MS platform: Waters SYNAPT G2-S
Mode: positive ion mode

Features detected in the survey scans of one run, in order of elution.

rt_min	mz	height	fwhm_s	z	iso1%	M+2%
5.22	1128.683	2.1e3	160	-	-	-
5.22	669.948	1.9e3	17	-	-	-
5.25	165.139	2.4e3	359	-	-	-
5.25	749.462	2.2e3	85	-	-	-
5.25	302.248	1.8e3	19	-	-	-
5.25	621.393	1.5e3	27	-	-	-
5.28	503.327	2.8e3	22	-	-	-
5.28	193.133	2.1e3	319	-	-	-
5.28	97.076	1.8e3	93	-	-	-
5.28	591.362	1.7e3	36	-	-	-
5.28	836.589	1.6e3	34	-	-	-
5.32	1068.647	2.7e3	351	-	-	-
5.32	543.340	2.1e3	21	-	-	-
5.32	906.695	2.1e3	22	-	-	-
5.32	400.378	1.8e3	15	-	-	-
5.32	994.751	1.6e3	25	-	-	-
5.35	623.889	2.4e3	281	-	-	-
5.35	698.436	2.0e3	72	-	-	-
5.35	181.170	1.8e3	100	-	-	-
5.35	255.232	1.6e3	19	-	-	-
5.39	607.439	3.0e3	23	-	-	-
5.39	577.408	1.7e3	23	-	-	-
5.43	390.313	2.9e3	215	-	-	-
5.43	749.965	1.6e3	45	-	-	-
5.43	909.555	1.6e3	34	-	-	-
5.47	632.395	2.3e3	83	-	-	-
5.50	612.556	2.6e3	97	-	-	-
5.50	663.456	2.4e3	19	-	-	-
5.50	1112.673	2.2e3	145	-	-	-
5.50	468.388	1.7e3	36	-	-	-
5.54	305.247	1.8e3	152	-	-	-
5.54	133.102	1.8e3	30	-	-	-
5.57	802.594	1.8e3	10	-	-	-
5.57	515.358	1.5e3	17	-	-	-
5.57	195.149	1.5e3	25	-	-	-
5.60	654.409	2.2e3	298	-	-	-
5.60	400.253	2.0e3	58	-	-	-
5.60	119.069	1.8e3	34	-	-	-
5.60	1008.610	1.7e3	23	-	-	-
5.64	937.573	1.6e3	24	-	-	-
5.64	833.638	1.6e3	32	-	-	-
5.67	857.599	2.5e3	71	-	-	-
5.67	233.079	2.2e3	79	-	-	-
5.67	1156.698	1.8e3	25	-	-	-
5.67	1172.709	1.8e3	29	-	-	-
5.67	720.449	1.7e3	17	-	-	-
5.67	252.144	1.6e3	32	-	-	-
5.67	262.114	1.5e3	36	-	-	-
5.71	830.553	2.5e3	13	-	-	-
5.71	453.210	2.1e3	89	-	-	-
5.71	528.406	2.0e3	43	-	-	-
5.71	610.383	1.9e3	47	-	-	-
5.71	546.398	1.7e3	27	-	-	-
5.74	472.288	2.4e3	21	-	-	-
5.74	327.230	1.4e3	15	-	-	-
5.79	785.488	3.1e3	109	-	-	-
5.79	535.334	2.3e3	83	-	-	-
5.79	629.453	2.1e3	17	-	-	-
5.79	596.509	1.8e3	34	-	-	-
5.79	1041.635	1.8e3	43	-	-	-
5.79	302.248	1.7e3	15	-	-	-
5.79	267.157	1.5e3	15	-	-	-
5.82	340.349	3.2e3	28	-	-	-
5.82	409.283	2.6e3	38	-	-	-
5.82	230.165	2.3e3	177	-	-	-
5.82	483.376	2.1e3	17	-	-	-
5.82	273.167	2.1e3	123	-	-	-
5.82	174.128	1.9e3	47	-	-	-
5.82	691.494	1.9e3	25	-	-	-
5.82	579.862	1.7e3	27	-	-	-
5.82	242.284	1.5e3	21	-	-	-
5.86	533.387	2.6e3	123	-	-	-
5.86	427.281	2.1e3	40	-	-	-
5.86	331.215	2.0e3	68	-	-	-
5.86	1101.729	1.8e3	27	-	-	-
5.86	121.029	1.8e3	12	-	-	-
5.86	950.719	1.7e3	10	-	-	-
5.86	877.663	1.5e3	32	-	-	-
5.89	409.182	2.4e3	25	-	-	-
5.89	474.862	2.0e3	22	-	-	-
5.89	920.555	1.9e3	8	-	-	-
5.92	872.539	2.4e3	21	-	-	-
5.92	906.693	2.4e3	17	-	-	-
5.92	665.465	2.2e3	134	-	-	-
5.96	537.352	2.0e3	14	-	-	-
5.99	645.901	2.2e3	55	-	-	-
5.99	804.490	1.9e3	53	-	-	-
6.03	150.112	2.1e3	45	-	-	-
6.03	1126.830	2.0e3	56	-	-	-
6.06	663.456	2.5e3	36	-	-	-
6.06	590.426	1.8e3	38	-	-	-
6.06	133.101	1.8e3	11	-	-	-
6.06	451.303	1.6e3	13	-	-	-
6.11	322.318	2.6e3	40	-	-	-
6.11	367.334	2.5e3	87	-	-	-
6.11	521.334	2.3e3	62	-	-	-
6.11	300.290	2.3e3	11	-	-	-
6.11	385.178	2.2e3	19	-	-	-
6.11	700.556	2.0e3	58	-	-	-
6.11	336.325	1.9e3	15	-	-	-
6.11	371.164	1.9e3	15	-	-	-
6.11	350.304	1.8e3	45	-	-	-
6.11	433.331	1.7e3	17	-	-	-
6.11	254.248	1.7e3	17	-	-	-
6.11	634.452	1.6e3	25	-	-	-
6.14	135.117	3.0e3	15	-	-	-
6.14	355.283	2.2e3	123	-	-	-
6.14	550.628	2.1e3	56	-	-	-
6.14	105.070	2.0e3	177	-	-	-
6.14	664.587	2.0e3	45	-	-	-
6.14	226.216	1.8e3	15	-	-	-
6.14	556.441	1.7e3	21	-	-	-
6.18	767.537	3.0e3	13	-	-	-
6.18	662.415	2.3e3	23	-	-	-
6.18	256.263	2.2e3	149	-	-	-
6.18	873.544	2.1e3	19	-	-	-
6.18	1170.857	2.1e3	34	-	-	-
6.21	298.347	2.0e3	47	-	-	-
6.21	929.668	1.9e3	83	-	-	-
6.21	528.406	1.6e3	17	-	-	-
6.24	503.307	2.5e3	25	-	-	-
6.24	705.509	2.5e3	34	-	-	-
6.24	193.133	2.2e3	25	-	-	-
6.24	727.951	2.1e3	60	-	-	-
6.31	848.516	3.2e3	132	-	-	-
6.31	719.946	2.3e3	168	-	-	-
6.31	512.415	2.1e3	125	-	-	-
6.31	997.608	1.7e3	25	-	-	-
6.35	667.915	1.3e3	15	-	-	-
6.38	651.469	2.3e3	60	-	-	-
6.38	255.232	1.7e3	11	-	-	-
6.38	504.874	1.6e3	21	-	-	-
6.42	623.889	2.3e3	66	-	-	-
6.42	472.289	1.8e3	11	-	-	-
6.42	556.443	1.8e3	13	-	-	-
6.42	610.385	1.8e3	21	-	-	-
6.42	327.229	1.6e3	17	-	-	-
6.46	223.217	2.0e3	23	-	-	-
6.46	1145.757	1.8e3	11	-	-	-
6.46	1053.769	1.8e3	13	-	-	-
6.46	658.510	1.7e3	21	-	-	-
6.50	673.483	2.9e3	43	-	-	-
6.50	258.098	2.9e3	355	-	-	-
6.50	393.210	1.9e3	11	-	-	-
6.50	570.914	1.8e3	15	-	-	-
6.50	632.393	1.8e3	27	-	-	-
6.50	499.275	1.6e3	9	-	-	-
6.50	612.503	1.6e3	15	-	-	-
6.53	547.336	2.1e3	36	-	-	-
6.53	656.530	2.0e3	12	-	-	-
6.53	471.334	2.0e3	17	-	-	-
6.53	635.389	2.0e3	13	-	-	-
6.53	182.063	1.9e3	19	-	-	-
6.53	400.253	1.9e3	27	-	-	-
6.53	460.277	1.8e3	10	-	-	-
6.53	596.507	1.7e3	15	-	-	-
6.53	322.318	1.5e3	10	-	-	-
6.56	909.550	3.0e3	11	-	-	-
6.56	569.382	1.7e3	15	-	-	-
6.56	1172.710	1.5e3	14	-	-	-
6.60	906.693	2.9e3	17	-	-	-
6.60	483.374	2.3e3	15	-	-	-
6.82	1156.699	2.0e3	139	-	-	-
6.85	629.459	2.2e3	15	-	-	-
6.88	875.502	3.2e3	8	-	-	-
6.92	258.279	2.3e3	8	-	-	-
6.92	258.097	2.2e3	8	-	-	-
6.95	757.557	2.7e3	10	-	-	-
6.99	1185.849	2.7e3	104	-	-	-
7.06	758.368	3.0e3	9	-	-	-
7.17	465.340	1.7e3	16	-	-	-
7.17	305.247	1.7e3	10	-	-	-
7.20	741.961	2.8e3	16	-	-	-
7.20	563.406	2.3e3	16	-	-	-
7.20	256.263	2.0e3	32	-	-	-
7.20	366.373	2.0e3	25	-	-	-
7.20	1097.797	1.9e3	21	-	-	-
7.24	483.368	2.2e3	49	-	-	-
7.24	558.417	2.0e3	23	-	-	-
7.24	786.521	1.9e3	15	-	-	-
7.24	182.063	1.7e3	16	-	-	-
7.24	223.217	1.7e3	19	-	-	-
7.27	756.541	2.3e3	15	-	-	-
7.27	168.048	2.2e3	83	-	-	-
7.31	665.467	2.4e3	14	-	-	-
7.31	296.295	2.2e3	30	-	-	-
7.31	355.284	2.1e3	57	-	-	-
7.31	303.305	2.0e3	49	-	-	-
7.31	535.901	1.6e3	15	-	-	-
7.34	569.382	2.2e3	60	-	-	-
7.34	1082.805	2.0e3	14	-	-	-
7.34	254.248	1.7e3	15	-	-	-
7.34	300.290	1.6e3	25	-	-	-
7.38	403.361	2.4e3	85	-	-	-
7.38	640.536	2.2e3	138	-	-	-
7.38	425.325	1.9e3	17	-	-	-
7.38	965.719	1.9e3	15	-	-	-
7.38	193.133	1.6e3	19	-	-	-
7.41	609.281	3.1e3	89	-	-	-
7.41	390.312	3.0e3	117	-	-	-
7.41	409.282	2.7e3	15	-	-	-
7.41	431.240	2.3e3	21	-	-	-
7.41	1053.771	2.0e3	85	-	-	-
7.41	150.112	1.9e3	19	-	-	-
7.46	351.254	1.9e3	19	-	-	-
7.46	570.913	1.9e3	11	-	-	-
7.46	447.347	1.8e3	13	-	-	-
7.49	908.551	3.1e3	141	-	-	-
7.49	673.484	2.5e3	83	-	-	-
7.49	533.387	2.4e3	25	-	-	-
7.49	629.458	2.3e3	79	-	-	-
7.52	865.528	2.2e3	19	-	-	-
7.52	654.410	2.2e3	32	-	-	-
7.52	700.557	2.1e3	87	-	-	-
7.56	786.144	2.8e3	8	-	-	-
7.59	828.516	2.3e3	45	-	-	-
7.59	848.514	2.2e3	77	-	-	-
7.59	1172.711	1.8e3	34	-	-	-
7.63	832.507	2.8e3	51	-	-	-
7.63	605.541	2.2e3	8	-	-	-
7.63	499.276	2.0e3	49	-	-	-
7.66	165.139	2.3e3	85	-	-	-
7.66	965.716	2.0e3	15	-	-	-
7.70	547.335	2.3e3	40	-	-	-
7.70	526.887	2.2e3	85	-	-	-
7.70	548.901	2.1e3	27	-	-	-
7.73	557.347	2.5e3	153	-	-	-
7.73	792.593	2.4e3	9	-	-	-
7.73	601.875	2.3e3	89	-	-	-
7.73	705.514	1.9e3	23	-	-	-
7.73	929.668	1.8e3	45	-	-	-
7.73	425.325	1.5e3	32	-	-	-
7.76	519.391	3.0e3	141	-	-	-
7.76	464.836	2.8e3	85	2	81	-
7.76	309.204	2.2e3	85	-	-	-
7.76	778.045	2.1e3	34	2	140	-
7.76	1112.671	2.0e3	38	-	-	-
7.76	472.288	1.9e3	28	-	-	-
7.76	667.914	1.8e3	23	-	-	-
7.76	327.078	1.7e3	49	-	-	-
7.81	485.302	2.8e3	85	-	-	-
7.81	660.438	2.7e3	53	-	-	-
7.81	475.325	2.7e3	87	-	-	-
7.81	632.396	2.5e3	56	-	-	-
7.81	719.946	2.4e3	91	-	-	-
7.81	512.416	2.3e3	70	-	-	-
7.81	431.241	2.3e3	56	-	-	-
7.81	228.232	2.1e3	85	-	-	-
7.81	297.240	2.1e3	56	-	-	-
7.81	133.102	1.7e3	28	-	-	-
7.81	161.096	1.7e3	28	-	-	-
7.84	501.339	3.2e3	85	-	-	-
7.84	645.901	2.2e3	59	-	-	-
7.84	596.509	1.8e3	51	-	-	-
7.88	822.599	3.2e3	8	-	-	-
7.88	654.603	2.6e3	73	-	-	-
7.88	1170.857	2.0e3	72	-	-	-
7.88	300.290	1.4e3	12	-	-	-
7.91	455.338	2.3e3	60	-	-	-
7.91	1185.848	2.1e3	49	-	-	-
7.91	233.078	1.7e3	32	-	-	-
7.91	437.235	1.7e3	27	-	-	-
7.91	937.570	1.5e3	14	-	-	-
7.95	168.113	3.1e3	141	-	-	-
7.95	382.113	2.3e3	87	-	-	-
7.95	1040.630	2.2e3	60	1	67	-
7.95	749.039	2.2e3	62	-	-	-
7.95	749.463	2.2e3	77	-	-	-
7.95	623.888	2.2e3	36	-	-	-
7.95	1126.829	2.0e3	93	-	-	-
7.95	393.209	2.0e3	25	-	-	-
7.95	543.339	1.9e3	34	-	-	-
7.95	662.462	1.7e3	13	-	-	-
7.95	662.414	1.7e3	27	-	-	-
7.95	584.475	1.7e3	21	-	-	-
7.98	616.959	2.7e3	132	-	-	-
7.98	168.150	2.6e3	85	-	-	-
7.98	298.347	2.4e3	89	-	-	-
7.98	409.181	2.3e3	32	-	-	-
7.98	689.426	2.2e3	75	-	-	-
7.98	592.926	2.2e3	36	-	-	-
7.98	385.235	2.0e3	53	-	-	-
7.98	1101.730	1.9e3	34	-	-	-
7.98	921.693	1.5e3	19	-	-	-
8.02	804.490	3.0e3	40	-	-	-
8.02	513.388	2.0e3	51	-	-	-
8.02	416.373	1.5e3	32	-	-	-
8.05	590.424	2.1e3	15	-	-	-
8.05	181.170	2.0e3	40	-	-	-
8.05	223.217	2.0e3	56	-	-	-
8.05	600.466	1.9e3	32	-	-	-
8.08	456.317	3.0e3	121	-	-	-
8.08	587.868	2.6e3	71	-	-	-
8.08	349.183	2.5e3	53	-	-	-
8.08	558.417	2.5e3	21	-	-	-
8.08	556.443	2.3e3	38	-	-	-
8.08	684.428	2.2e3	38	-	-	-
8.08	661.489	2.2e3	45	-	-	-
8.08	331.215	2.1e3	43	-	-	-
8.08	1189.791	1.8e3	13	-	-	-
8.08	516.302	1.7e3	29	-	-	-
8.08	788.480	1.5e3	17	-	-	-
8.13	617.886	2.1e3	95	-	-	-
8.13	729.591	1.9e3	38	-	-	-
8.13	182.063	1.8e3	51	-	-	-
8.13	305.247	1.7e3	51	-	-	-
8.16	621.441	2.6e3	88	-	-	-
8.16	465.341	2.6e3	28	-	-	-
8.16	326.378	2.5e3	104	-	-	-
8.16	781.638	2.2e3	40	-	-	-
8.16	427.282	2.0e3	43	-	-	-
8.16	653.550	1.9e3	8	-	-	-
8.16	950.725	1.9e3	17	-	-	-
8.16	965.719	1.9e3	21	-	-	-
8.16	193.134	1.7e3	58	-	-	-
8.20	503.307	2.9e3	121	-	-	-
8.20	497.379	2.8e3	95	-	-	-
8.20	821.576	2.3e3	21	-	-	-
8.20	727.951	2.2e3	87	-	-	-
8.20	573.359	2.1e3	56	-	-	-
8.20	1038.777	2.1e3	53	-	-	-
8.20	694.624	2.0e3	32	-	-	-
8.23	105.070	1.8e3	45	-	-	-
8.23	658.514	1.7e3	13	-	-	-
8.23	242.285	1.6e3	8	-	-	-
8.27	651.471	3.0e3	23	-	-	-
8.27	634.451	2.8e3	90	-	-	-
8.27	521.333	2.2e3	51	-	-	-
8.27	394.301	2.1e3	75	-	-	-
8.27	1082.805	1.8e3	34	-	-	-
8.27	594.945	1.8e3	60	-	-	-
8.30	676.421	2.5e3	69	-	-	-
8.30	250.178	2.2e3	85	-	-	-
8.30	471.332	2.2e3	83	-	-	-
8.30	214.089	2.2e3	87	-	-	-
8.30	1128.684	2.0e3	104	-	-	-
8.30	1189.784	2.0e3	15	-	-	-
8.30	400.254	1.7e3	21	-	-	-
8.30	691.494	1.7e3	30	-	-	-
8.34	528.405	1.9e3	15	-	-	-
8.37	838.618	2.2e3	10	-	-	-
8.37	535.334	2.2e3	34	-	-	-
8.37	1057.704	2.0e3	19	-	-	-
8.40	426.218	2.9e3	85	-	-	-
8.40	1194.818	2.5e3	23	-	-	-
8.40	678.478	2.4e3	75	-	-	-
8.40	1112.673	2.0e3	34	-	-	-
8.40	1009.744	1.8e3	38	-	-	-
8.40	296.295	1.7e3	19	-	-	-
8.44	680.618	2.3e3	36	-	-	-
8.44	701.407	2.3e3	9	-	-	-
8.44	409.180	1.8e3	13	-	-	-
8.44	97.076	1.8e3	43	-	-	-
8.44	470.333	1.8e3	15	-	-	-
8.44	336.129	1.8e3	51	-	-	-
8.44	638.572	1.5e3	17	-	-	-
8.48	639.900	2.7e3	98	-	-	-
8.48	1084.657	2.2e3	106	-	-	-
8.48	654.409	2.1e3	34	-	-	-
8.48	981.597	1.8e3	19	-	-	-
8.52	533.387	2.7e3	56	-	-	-
8.52	566.929	2.1e3	38	-	-	-
8.52	535.902	2.1e3	58	-	-	-
8.52	579.862	2.0e3	51	-	-	-
8.52	773.618	1.9e3	25	-	-	-
8.52	623.888	1.8e3	29	-	-	-
8.55	547.335	2.5e3	47	-	-	-
8.55	601.518	2.2e3	8	-	-	-
8.55	367.334	2.0e3	23	-	-	-
8.55	300.289	1.6e3	21	-	-	-
8.55	121.029	1.5e3	13	-	-	-
8.59	752.513	2.1e3	13	-	-	-
8.62	730.540	2.8e3	8	-	-	-
8.66	1145.757	2.5e3	55	-	-	-
8.66	1130.741	2.4e3	8	-	-	-
8.69	256.264	2.0e3	34	-	-	-
8.76	756.536	2.1e3	15	-	-	-
8.84	786.526	2.7e3	17	-	-	-
8.87	341.305	3.1e3	12	-	-	-
8.87	524.371	2.8e3	8	-	-	-
8.91	1126.829	2.0e3	12	-	-	-
8.94	765.484	3.0e3	8	-	-	-
8.94	339.289	2.6e3	47	-	-	-
8.94	749.462	2.3e3	19	-	-	-
8.94	781.636	2.2e3	21	-	-	-
8.94	651.471	2.2e3	14	-	-	-
8.94	513.387	1.9e3	17	-	-	-
8.94	698.437	1.8e3	19	-	-	-
8.98	719.946	2.6e3	19	-	-	-
8.98	722.504	2.0e3	26	-	-	-
8.98	168.048	2.0e3	24	-	-	-
8.98	403.362	1.9e3	26	-	-	-
8.98	623.889	1.9e3	13	-	-	-
9.01	727.449	2.4e3	19	-	-	-
9.01	547.334	2.3e3	15	-	-	-
9.01	1084.655	2.0e3	24	-	-	-
9.01	528.406	1.8e3	11	-	-	-
9.04	621.441	2.7e3	10	-	-	-
9.04	464.836	2.6e3	28	-	-	-
9.04	309.203	2.5e3	16	-	-	-
